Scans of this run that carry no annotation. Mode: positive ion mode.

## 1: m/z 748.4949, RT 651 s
209.0252 8
290.7265 10
309.2808 20
525.3652 12
615.5950 12
661.4135 8
676.5842 27
677.5847 27
678.5884 10
702.4922 13
725.5000 88
725.8306 100
726.1678 74
726.4980 59
726.8159 10
744.5203 9
744.8362 45
745.1396 18
745.1855 19
745.4238 10
745.5054 23
748.5027 40

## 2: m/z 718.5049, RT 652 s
81.0296 31
87.0418 34
99.0815 44
117.0900 100
175.1304 38
186.1221 32
244.1653 32
248.1632 53
305.8773 38
380.2496 31
389.2497 31
438.2944 92
438.7936 33
447.2887 30
467.3112 85
496.3364 57
505.3365 75
525.3540 48
554.3658 38
621.4138 42
679.4570 51
715.4802 56

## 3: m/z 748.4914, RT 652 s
309.2742 17
615.5802 13
616.5654 9
676.6089 9
677.6004 13
679.4550 10
706.4777 9
724.7910 8
725.4930 66
725.8373 100
726.1711 53
726.2592 7
726.5119 14
726.8264 14
744.4896 11
744.8406 36
745.1722 19
745.5009 9
746.3628 7
746.4601 7
746.5198 8
746.6363 7

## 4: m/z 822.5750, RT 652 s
87.0422 10
305.8700 5
363.9184 6
438.2848 6
505.3407 4
582.3953 4
615.5884 5
725.8379 7
795.5414 5
803.5696 7
803.8804 6
815.5659 4
818.5667 5
818.9254 4
819.5911 4
819.8951 17
820.2323 9
820.5733 30
820.6654 4
820.9129 20
821.0523 9
822.5656 100

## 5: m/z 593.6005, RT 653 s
90.9784 3
164.9159 4
186.1660 3
309.3263 20
310.3136 100
311.3165 39
312.3316 5
327.3377 42
328.3470 5
328.9856 3
330.7732 3
366.1395 4
469.8850 4
523.2056 3
590.0706 4
590.1528 3
590.3975 4
591.3087 3
591.3798 6
591.4533 4
591.5135 3
593.6023 98

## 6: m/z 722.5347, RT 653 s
87.0428 46
117.0909 47
157.1222 44
175.1310 60
215.1445 60
267.1774 57
305.8752 72
325.2207 64
363.9223 67
389.2570 58
409.7686 44
438.2909 46
438.7968 50
447.2954 79
496.3297 75
505.3353 80
525.8549 42
563.3745 53
621.4209 53
679.4607 64
685.4384 100
718.5063 48

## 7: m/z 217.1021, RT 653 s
80.9460 14
82.9402 4
189.9753 6
217.1046 100

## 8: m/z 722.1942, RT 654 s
81.0299 46
117.0897 62
186.1258 44
244.1680 45
267.1775 60
305.8744 50
325.2184 60
363.9143 50
380.2486 81
389.2485 66
409.7722 51
438.2882 100
438.7912 45
447.2948 62
467.3112 47
505.3372 73
525.3447 63
563.3832 53
621.4131 83
679.4639 83
680.4633 47
685.4363 54

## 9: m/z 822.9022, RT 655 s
87.0424 8
115.0798 8
117.0879 9
293.1962 7
305.8732 6
447.2852 8
503.3131 7
615.5745 7
725.5055 10
795.5550 6
802.8778 10
802.9243 6
803.5523 7
819.5931 9
819.8895 12
820.2237 8
820.4668 7
820.5831 45
820.9161 35
821.0679 10
821.2393 18
822.9060 100

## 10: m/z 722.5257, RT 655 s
81.0289 42
99.0798 44
101.0936 51
117.0904 57
175.1301 52
267.1750 42
325.2197 56
363.9109 49
389.2495 92
409.2665 47
438.2867 56
438.7917 47
447.2906 67
467.3057 44
467.8127 59
496.3317 48
496.8284 48
505.3366 52
563.3712 50
621.4138 75
679.4619 93
685.4310 100

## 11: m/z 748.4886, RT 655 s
87.0425 7
226.9467 7
247.8211 6
615.5728 11
701.4668 7
724.8116 6
725.3904 9
725.4947 71
725.8344 100
726.1645 66
726.5029 34
726.8258 6
727.5033 8
744.5004 21
744.8301 34
745.1745 21
745.5095 21
745.8086 14
745.9257 6
746.5424 6
746.6420 7
748.4948 26

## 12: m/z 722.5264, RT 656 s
99.0792 57
101.0960 63
117.0901 89
175.1327 48
186.1242 51
267.1758 51
305.8711 56
306.2072 52
344.9008 46
363.9158 58
389.2523 79
409.2683 54
438.2880 58
447.2915 64
496.3322 46
496.8348 76
505.3335 100
525.3531 49
563.3785 60
621.4146 91
679.4641 79
685.4348 61

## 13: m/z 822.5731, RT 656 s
175.1324 7
235.1622 4
364.2446 6
438.2869 4
505.3363 4
525.3567 7
563.3756 4
612.4099 4
679.4852 4
726.1782 7
737.5114 5
795.5417 5
802.8937 5
803.5775 6
818.9389 7
819.5857 7
819.9081 8
820.2381 5
820.5797 21
820.9236 27
821.0483 6
822.5708 100

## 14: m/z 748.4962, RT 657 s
309.2772 6
615.5938 6
677.4135 5
703.5665 5
725.4984 72
725.8359 100
726.1704 76
726.4991 31
726.8403 9
727.1617 5
744.1591 6
744.4207 5
744.5006 45
744.8481 41
745.1761 35
745.4022 6
745.5099 25
745.6166 5
745.8555 10
746.2085 6
746.5960 5
746.6729 7

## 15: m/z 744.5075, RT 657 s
81.0290 9
87.0429 16
200.1221 9
233.1726 12
310.2588 7
316.2217 11
341.3791 7
496.3426 8
501.3210 7
603.4194 6
676.5927 8
725.4341 7
725.5021 100
725.8353 84
726.1678 60
726.5044 31
726.8410 11
741.4946 13
742.0021 7
742.5071 27
742.8469 27
744.5010 100

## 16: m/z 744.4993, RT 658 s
81.0287 8
87.0447 17
88.0461 8
117.0916 12
175.1318 8
200.1284 7
203.1293 10
309.2757 5
316.2059 5
337.1080 10
724.8240 5
725.5032 55
725.8371 63
726.1683 41
726.5052 19
726.8410 9
741.1885 6
741.5004 8
741.5931 5
742.5126 23
742.8461 37
744.5045 100

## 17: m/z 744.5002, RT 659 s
81.0307 6
87.0434 18
200.1208 5
229.1427 5
258.1633 5
316.2092 4
421.9529 3
505.3454 4
725.5005 39
725.7345 5
725.8365 58
726.1696 30
726.5006 12
738.5069 4
740.8689 4
741.1945 4
741.5149 4
741.6378 3
741.9924 5
742.5146 12
742.8365 20
744.4990 100

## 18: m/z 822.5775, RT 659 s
117.0895 3
145.0960 3
291.2213 4
305.8681 4
342.2257 3
389.2693 3
438.2946 4
459.3256 3
467.3201 5
496.3380 3
505.3531 3
526.2583 3
640.9323 3
725.5164 4
786.5446 3
795.5622 3
803.5445 3
819.6069 4
820.5820 13
820.9233 10
821.0505 4
822.5709 100

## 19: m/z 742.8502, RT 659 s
87.0430 82
88.0497 28
101.0715 33
117.0869 31
184.8882 31
287.1819 25
337.1034 52
341.1859 28
345.2235 30
353.9060 20
369.2002 21
380.2596 19
585.4250 19
725.4872 72
725.8212 63
726.1636 36
739.0085 20
739.2815 22
740.1721 26
742.8549 100

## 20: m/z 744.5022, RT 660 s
87.0410 13
203.1230 4
295.8558 4
315.2072 5
568.5197 4
591.3817 4
598.4008 6
725.4998 41
725.8349 33
726.1716 30
726.5042 8
740.3209 5
741.1650 7
741.4863 5
741.5485 4
742.4083 4
742.5126 19
742.8441 23
744.5016 100

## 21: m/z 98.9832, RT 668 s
77.9975 4
78.9981 1
80.9682 1
86.9793 1
87.0033 23
88.0043 1
88.9998 1
90.9358 1
90.9489 2
96.0088 16
97.0043 2
98.9831 100

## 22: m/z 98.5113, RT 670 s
77.9965 11
78.9964 7
81.0428 5
86.0065 12
87.0027 93
87.0718 4
87.0904 6
90.9460 8
95.0123 6
96.0101 100
97.0081 63

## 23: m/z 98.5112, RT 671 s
77.9980 12
80.9733 13
82.9939 5
86.9469 6
86.9815 5
87.0031 100
88.0024 6
90.9461 36
95.0121 6
96.0090 58
97.0084 14

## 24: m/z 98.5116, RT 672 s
80.9720 15
86.0064 7
87.0040 100
90.9456 17
96.0089 75
97.0080 19

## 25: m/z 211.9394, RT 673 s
105.0332 63
125.9996 8
129.9738 7
143.9938 7
149.0613 60
150.0576 12
152.1357 13
162.0022 6
169.9051 6
170.9117 20
171.9083 5
187.9296 7
187.9616 8
188.9212 19
192.9085 8
193.9282 37
194.9211 8
195.1263 6
202.0341 8
206.9143 5
206.9360 8
211.9398 100

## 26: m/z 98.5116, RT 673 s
77.9985 4
80.9723 8
85.0045 4
86.0055 6
87.0032 100
88.0207 5
90.9444 8
92.9837 7
96.0087 67

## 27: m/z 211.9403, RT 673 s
84.9603 24
105.0330 72
106.0374 13
125.9083 7
136.9334 10
149.0084 8
149.0602 100
151.9888 9
155.0007 8
165.1009 7
169.9241 12
170.9107 34
188.9227 51
193.8588 7
193.9325 30
194.0955 9
197.0238 8
200.0521 8
206.9113 9
206.9341 23
208.8622 9
211.9427 72

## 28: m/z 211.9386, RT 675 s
85.1004 3
105.0335 35
118.9221 4
149.0606 100
150.0601 9
161.9091 4
170.9130 18
172.9116 3
176.9923 7
179.9305 3
180.0014 3
181.0828 4
183.9691 4
188.9252 13
188.9908 4
193.9257 13
194.9320 6
202.0226 6
205.9242 4
206.9321 4
209.9379 4
211.9404 36

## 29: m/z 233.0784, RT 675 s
92.8952 9
105.0320 16
152.8967 8
167.9465 8
170.9116 30
180.9054 12
186.9300 13
188.9284 27
193.9312 28
197.0200 22
206.9328 9
209.0626 11
209.9491 14
210.9343 10
211.9404 65
212.8966 10
215.0303 12
224.9105 16
228.9528 11
229.9155 12
229.9467 17
233.0808 100

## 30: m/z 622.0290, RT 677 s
243.9385 8
246.9223 8
290.9321 7
332.8889 7
352.9643 6
396.9586 5
438.6819 7
457.9825 9
477.9836 5
482.7284 8
499.7184 8
533.2359 6
535.4227 6
540.0033 20
543.4185 6
544.3123 6
564.6134 5
580.5620 6
601.6752 6
604.5828 5
612.0339 6
622.0262 100

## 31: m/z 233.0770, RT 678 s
77.0390 7
139.9579 6
161.9914 8
164.9607 10
168.9190 6
170.9121 24
180.9104 8
186.9306 10
188.9254 16
191.9329 6
197.0098 9
205.9474 6
208.1268 7
209.0626 13
209.9412 11
210.9408 6
211.9423 37
223.0687 6
225.9199 7
230.9166 19
230.9991 8
233.0779 100

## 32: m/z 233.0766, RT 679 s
105.0322 28
109.0648 7
150.9814 7
153.9207 6
167.9308 6
170.8769 7
176.9732 6
187.0045 7
188.9279 23
190.9384 7
192.9225 6
193.9243 15
197.0067 14
198.9037 7
201.9203 8
202.9383 6
205.9381 6
209.0630 5
211.9392 32
213.9787 8
219.9066 6
233.0791 100

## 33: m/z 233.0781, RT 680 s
89.9199 13
105.0332 42
115.9659 9
116.9943 7
154.9491 12
155.9765 7
170.9147 11
172.9441 8
180.9084 25
185.9263 8
188.9199 12
193.9260 20
197.0105 9
201.9296 7
206.9390 16
209.0622 10
211.9381 62
212.9692 8
215.0178 14
218.0678 9
229.9496 11
233.0755 100

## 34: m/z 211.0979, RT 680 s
105.0326 25
141.0906 3
149.0175 2
149.0588 100
149.1193 2
150.0636 6
160.9754 3
170.9121 3
175.9224 3
175.9786 2
178.0431 2
180.9005 2
188.9255 7
193.9336 6
206.9376 4
208.9358 5
211.0992 5

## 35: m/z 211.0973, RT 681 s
77.0360 3
87.0438 3
89.0597 3
98.0684 4
105.0339 37
106.0354 4
129.9326 3
135.1154 7
149.0267 3
149.0593 100
149.9857 3
150.0623 10
152.9039 3
170.0011 3
170.9129 13
176.9727 3
180.9152 5
186.9531 3
188.9227 8
193.9325 11
205.9334 10
206.9362 8

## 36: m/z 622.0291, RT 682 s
105.0321 4
204.9708 3
245.9540 4
246.9933 3
265.9409 3
267.9465 5
290.9227 6
293.9267 4
311.9499 5
333.9129 4
337.9482 3
354.8984 4
393.9589 9
402.8585 4
455.9870 11
475.9902 3
492.9761 4
520.1606 3
540.0106 6
572.7524 4
618.7380 4
622.0278 100

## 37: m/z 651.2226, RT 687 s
149.0612 12
150.0612 3
259.9367 3
276.9549 3
323.9665 6
333.8719 3
337.0539 11
337.1063 100
338.1108 23
339.1118 7
470.0738 3
482.2142 3
536.7935 4
550.6982 4
560.7206 5
562.5305 3
569.6758 3
580.5910 4
586.1394 4
608.6661 3
610.8023 3
635.6972 3

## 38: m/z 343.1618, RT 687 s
105.0335 25
116.9754 2
141.9901 4
163.0748 100
163.1303 3
164.0796 12
212.9829 2
256.8858 4
295.3377 2
300.8873 6
325.8930 2

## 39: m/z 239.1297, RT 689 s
95.0463 8
105.0330 57
117.0855 7
150.9518 5
154.9290 6
160.9407 8
163.0743 100
164.0776 21
170.9138 9
171.9220 7
185.8993 14
188.9201 25
192.9761 8
197.9054 19
198.9417 8
211.9386 11
216.9025 8
220.9249 10
225.9547 8
228.9601 6
233.9219 6
234.9288 12

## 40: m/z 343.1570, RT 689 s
105.0321 27
149.0657 3
163.0758 100
164.0764 11
165.0788 3
275.8914 3
304.8787 2
304.9145 2
332.1584 2

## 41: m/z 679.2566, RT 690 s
105.0311 9
149.0597 7
183.0246 8
262.1161 10
274.8995 9
324.7926 8
337.0621 10
337.1075 59
365.1374 100
366.1443 21
367.1367 8
391.0809 8
466.8847 8
488.8949 10
503.8234 8
504.7478 11
528.6803 13
569.7814 7
606.5791 8
606.6655 8
614.3254 8
622.5175 8

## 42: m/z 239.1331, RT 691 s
105.0315 42
133.0833 5
160.9373 7
163.0743 100
164.0782 9
168.9176 5
171.9234 9
178.9487 16
180.9041 6
184.8568 5
188.9241 11
203.0236 5
203.1841 8
205.9234 6
206.8634 4
211.9430 14
216.9246 8
216.9789 7
221.9273 6
229.9510 5
233.9244 12
234.9070 6

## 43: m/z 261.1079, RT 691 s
139.0812 7
162.9421 4
166.0210 3
177.9545 5
195.9664 5
203.1777 2
213.9743 3
222.9318 3
226.8958 3
236.9529 6
242.8793 3
245.9280 4
247.9033 4
256.9384 2
261.1093 100

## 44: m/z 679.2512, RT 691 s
163.0762 14
190.9573 8
197.0146 9
314.8768 8
330.8659 9
337.1010 60
338.0378 11
338.1206 6
365.1362 100
366.1417 14
486.6950 7
529.6369 9
554.2977 11
583.5878 9
591.1492 10
622.8898 7
623.2111 8
632.7058 8
637.8574 8
653.9689 8
657.8846 11
667.5146 9

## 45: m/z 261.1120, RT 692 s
163.0750 3
168.9226 3
171.0057 2
171.9372 3
172.9400 2
192.8783 2
197.9348 3
204.0525 3
213.9788 1
237.9140 2
245.9245 2
247.9500 3
259.2741 2
261.1088 100

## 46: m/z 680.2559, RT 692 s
98.9838 5
163.0748 8
257.0684 8
261.8029 6
337.1073 27
338.1099 12
358.2124 8
365.1367 100
366.1404 13
378.2553 6
420.7831 6
487.3407 4
543.7729 4
545.6343 5
548.2575 5
549.2288 5
555.7010 6
572.3945 6
582.7791 8
604.7111 5
650.8346 4
678.4774 4

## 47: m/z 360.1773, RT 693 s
105.0327 37
149.0578 11
163.0752 100
164.0765 14
234.9191 6
241.0027 4
249.8779 4
270.9349 4
285.8966 6
291.8459 4
293.8742 4
295.8694 4
296.8563 5
303.8496 6
308.8287 4
314.8754 9
317.9509 5
326.8195 4
327.0078 4
332.8809 9
334.8158 4
334.8580 4

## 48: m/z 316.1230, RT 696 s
105.0322 10
149.0587 100
150.0630 11

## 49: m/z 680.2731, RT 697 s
149.0528 7
313.1579 7
335.1452 6
337.1017 31
355.1916 5
365.0464 5
365.1393 100
366.0852 6
366.1405 33
399.7214 5
433.2325 8
460.1076 5
498.6550 8
510.8030 5
552.1757 5
553.4747 6
560.8949 7
575.7849 5
590.7936 8
600.3160 6
633.4539 5
648.4146 6

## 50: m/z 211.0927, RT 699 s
105.0328 47
149.0596 100
150.0638 12
170.9155 2
186.0328 2
186.9294 2

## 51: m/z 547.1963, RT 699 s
105.0349 6
133.9598 7
149.0613 6
229.8828 6
233.0440 9
233.0789 18
254.9667 5
312.8412 6
324.8269 5
337.1046 100
338.1078 40
348.0227 6
360.9259 5
399.1189 10
475.4142 7
478.6800 6
481.7367 7
499.8088 6
509.4835 5
520.0865 6
526.9954 8
527.9941 7

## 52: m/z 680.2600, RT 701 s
309.8529 6
334.9908 8
337.0378 6
337.1027 53
338.0787 4
338.1100 8
365.0737 10
365.1385 100
366.1387 24
391.3637 7
418.1233 4
469.0715 5
524.7210 7
543.3479 6
604.6777 4
606.3214 5
615.7770 4
620.8860 4
632.0074 6
638.3541 7
657.9062 4
677.3400 5

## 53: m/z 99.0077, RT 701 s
87.0059 88
96.0099 100
97.0093 27

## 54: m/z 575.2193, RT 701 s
106.0374 8
109.1001 6
149.0594 13
234.0836 7
261.1070 32
265.1395 6
337.1027 58
338.1138 12
365.1357 100
366.1332 11
393.0120 7
451.0516 6
461.5589 9
467.0174 6
470.8182 10
479.0601 10
490.4220 6
495.0676 9
516.1622 8
537.0060 13
554.8206 6
563.3560 8

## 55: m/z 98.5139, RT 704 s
74.9543 71
80.9705 70
87.0011 100
90.9456 46
96.0090 75
97.0115 63

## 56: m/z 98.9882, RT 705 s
78.0003 15
87.0031 100
96.0081 33

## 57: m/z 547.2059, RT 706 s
95.0496 6
197.0870 3
233.0793 28
234.0842 5
264.9708 4
322.8228 5
329.0113 4
337.1022 100
338.1108 25
339.1181 9
403.9057 4
436.7242 4
446.9378 6
447.7307 4
451.0457 6
466.4314 3
470.0486 3
473.6972 5
478.8817 3
497.2734 4
503.4718 4
526.9822 13

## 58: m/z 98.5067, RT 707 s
77.9975 46
80.9737 31
90.9476 25
96.0078 100

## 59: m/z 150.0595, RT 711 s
77.0342 10
105.0307 100
106.0344 19
122.0141 7
140.9545 7
150.0609 58

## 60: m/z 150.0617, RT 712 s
89.0596 8
90.9063 5
95.0883 6
105.0318 100
108.9889 8
124.0733 5
132.0010 6
140.9500 6
150.0636 83

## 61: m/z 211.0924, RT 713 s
84.9552 3
105.0326 57
106.0372 9
125.0963 3
149.0586 100
150.0634 14
159.9787 4
180.9129 4
180.9468 3
188.9270 5
191.0587 3
192.9136 3
193.9237 3
204.9645 4
207.9481 3

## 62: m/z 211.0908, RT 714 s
105.0333 22
106.0359 4
123.0325 2
141.9607 2
149.0590 100
150.0604 14
175.0954 4
184.9695 3
185.1249 2
188.9292 2
191.9339 2
194.9479 2
195.1212 3

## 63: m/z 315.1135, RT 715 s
105.0327 10
149.0588 100
150.0625 14

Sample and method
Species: Homo sapiens
Instrument: maXis
Material: feces
Project: Danone fermentation study
